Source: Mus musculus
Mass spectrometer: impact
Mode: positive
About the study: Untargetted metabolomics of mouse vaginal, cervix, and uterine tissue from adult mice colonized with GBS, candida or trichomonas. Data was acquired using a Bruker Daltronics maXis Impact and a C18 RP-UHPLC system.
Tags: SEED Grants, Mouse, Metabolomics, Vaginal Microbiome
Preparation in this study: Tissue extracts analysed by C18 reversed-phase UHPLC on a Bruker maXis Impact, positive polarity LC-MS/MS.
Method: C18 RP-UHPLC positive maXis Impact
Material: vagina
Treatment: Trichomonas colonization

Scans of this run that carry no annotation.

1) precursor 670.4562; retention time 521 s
670.458  100
311.296  17
283.266  12
311.257  7
668.616  6
312.300  5
667.431  4
284.267  4
667.601  3
310.284  2

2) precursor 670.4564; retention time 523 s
670.457  100
283.264  11
311.295  8
668.623  4
311.261  3
184.075  2
284.267  2
668.427  2
309.278  1
667.602  1
667.415  1

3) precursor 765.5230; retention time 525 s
184.074  100
765.520  34
627.536  15
625.515  13
164.009  10
577.519  9
623.499  8
146.983  8
709.518  8
721.475  6
185.077  5
578.528  5
626.525  4
628.542  4
601.520  4
707.457  3
710.525  3
385.277  3

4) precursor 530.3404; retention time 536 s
530.340  100
527.393  74
528.394  27
528.327  16
329.247  7

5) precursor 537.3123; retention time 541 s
537.310  100
534.321  18
535.322  11

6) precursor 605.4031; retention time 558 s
184.075  100
605.402  47
104.107  30
602.473  9
590.454  9
125.001  5
258.112  5
185.075  4
86.093  4
603.472  3

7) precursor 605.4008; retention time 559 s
184.074  100
605.400  49
104.107  24
602.466  10
590.455  7
86.095  5
603.419  4
125.004  3

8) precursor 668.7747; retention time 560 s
283.264  100
309.281  75
311.295  49
666.602  44
668.777  42
284.266  20
310.284  16
281.248  15
312.303  15
297.280  5
158.967  5
184.074  5

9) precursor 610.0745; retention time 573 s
610.073  100
184.073  69
608.469  30
104.108  21
283.265  9
185.081  7
327.338  7
299.309  7
425.413  7
310.310  5

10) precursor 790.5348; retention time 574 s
184.075  100
787.044  50
164.009  33
649.516  30
787.547  30
790.538  25
650.523  17
786.544  16
747.497  14
120.967  14
788.046  11
605.553  8
627.536  8
603.537  8
651.533  8
788.548  7
748.499  7
146.982  6
788.612  6
185.079  6
628.540  6
653.553  5

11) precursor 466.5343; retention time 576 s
466.535  100
464.520  4

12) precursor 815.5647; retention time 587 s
815.565  100
184.074  66
812.515  25
813.516  13
208.000  9
146.982  6
185.078  6
627.534  4
628.540  4
755.503  4
629.559  4
675.536  3
349.213  3
341.309  3
773.493  3
811.600  3
164.011  3
86.096  2
774.517  2
813.460  2

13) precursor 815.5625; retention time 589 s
815.564  100
184.074  77
812.524  19
813.515  9
207.999  9
146.982  7
755.507  6
675.526  6
185.077  5
627.531  4
629.559  4
812.598  3
811.601  3
563.382  3
528.248  2
773.512  2

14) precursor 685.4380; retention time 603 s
685.436  100
311.296  39
683.126  29
683.461  25
682.791  21
683.796  13
297.279  13
682.638  12
312.297  10
283.265  7
683.644  7
682.508  5
398.361  4
184.073  4
421.243  3
298.285  3

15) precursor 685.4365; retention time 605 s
685.436  100
683.129  26
682.791  25
683.458  23
311.296  14
682.633  11
683.797  10
683.635  10
398.365  7
283.264  6
297.280  5
312.301  4
399.364  3
682.426  2
284.264  2
226.954  2

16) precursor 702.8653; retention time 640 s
226.952  100
158.965  26
362.925  25
294.943  7
90.976  7
430.920  7
184.072  4
265.962  4

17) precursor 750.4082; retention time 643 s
709.382  100
711.382  51
710.384  49
712.384  20
713.383  3

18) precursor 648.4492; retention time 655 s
648.447  100
226.953  16
347.180  11
441.292  11
265.964  7
243.943  7
158.965  7
129.989  6
147.117  5
442.292  5
90.977  4

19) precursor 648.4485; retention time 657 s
648.445  100
226.952  17
243.943  9
216.925  6
441.289  4
347.183  4

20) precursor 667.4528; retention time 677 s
311.295  100
283.265  97
667.457  71
226.953  43
158.964  19
284.269  16
312.300  14
90.976  10
265.959  7
309.283  6
311.250  3

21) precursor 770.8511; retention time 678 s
226.952  100
362.929  19
158.966  14
430.917  11
294.939  10
265.964  7
164.008  5
227.957  4
129.987  4
363.934  3
727.464  3
120.966  3
385.274  3
90.976  3

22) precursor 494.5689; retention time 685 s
494.567  100
158.965  46
226.951  18
90.978  17
492.548  3

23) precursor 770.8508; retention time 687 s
226.953  100
362.930  19
158.965  19
430.915  15
90.977  7
294.941  7
265.963  5
164.012  3

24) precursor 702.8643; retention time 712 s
226.952  100
158.965  29
362.929  12
90.976  7
294.940  5
430.915  5
265.960  4
129.990  4
227.954  4

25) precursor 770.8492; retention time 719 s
226.953  100
362.927  23
158.965  23
430.913  14
294.938  8
265.965  6
498.905  5
227.955  4
90.976  3

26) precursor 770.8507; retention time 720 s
226.952  100
362.927  22
158.965  14
430.911  12
265.965  7
294.942  6
90.978  5

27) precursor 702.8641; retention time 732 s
226.953  100
158.965  21
362.927  17
430.916  7
90.976  6
294.940  5
227.957  5

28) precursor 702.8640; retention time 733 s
226.952  100
158.965  31
288.922  28
184.075  20
90.978  18
339.293  11
362.928  11
350.896  9
418.885  7
220.934  5
313.271  5
216.926  4
